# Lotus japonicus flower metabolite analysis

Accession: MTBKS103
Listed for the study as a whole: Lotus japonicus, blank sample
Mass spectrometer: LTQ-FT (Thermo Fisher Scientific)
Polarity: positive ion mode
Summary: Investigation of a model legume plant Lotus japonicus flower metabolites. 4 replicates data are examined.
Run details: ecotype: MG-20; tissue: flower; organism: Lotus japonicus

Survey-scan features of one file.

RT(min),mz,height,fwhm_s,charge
49.04,372.259,4.0e3,7,-
49.08,504.281,1.0e4,10,1
49.10,283.176,3.1e3,6,-
49.10,388.255,1.8e3,6,-
49.12,322.295,1.9e3,6,-
49.16,253.220,3.6e3,7,-
49.18,969.384,4.6e3,9,-
49.18,294.259,3.2e3,62,-
49.18,392.288,2.3e3,40,-
49.20,986.411,1.1e4,9,1
49.20,388.255,2.1e3,5,-
49.20,239.149,1.9e3,5,-
49.23,655.275,5.6e3,10,-
49.23,272.193,4.4e3,3,-
49.23,633.294,1.6e4,12,-
49.27,394.208,9.1e3,11,-
49.27,634.297,5.8e3,12,-
49.27,678.351,3.4e3,10,-
49.28,324.207,4.4e3,4,-
49.29,559.274,7.2e3,10,-
49.29,742.389,5.3e3,9,-
49.29,575.239,3.0e3,7,-
49.29,519.282,2.9e3,8,-
49.29,707.351,2.6e3,8,-
49.30,283.175,4.8e3,2,-
49.32,391.285,6.8e3,144,-
49.32,285.211,1.7e3,8,-
49.36,253.220,2.6e3,5,-
49.37,344.228,1.0e4,5,-
49.38,436.125,6.4e3,10,-
49.39,229.141,8.7e3,3,-
49.48,384.117,8.3e3,11,-
49.49,240.180,1.4e4,3,-
49.49,324.206,4.0e3,2,-
49.49,740.291,6.1e3,9,-
49.51,745.247,3.0e3,4,-
49.54,407.191,4.4e3,2,-
49.56,680.313,3.5e3,7,-
49.56,294.259,2.8e3,4,-
49.56,634.298,1.7e3,12,-
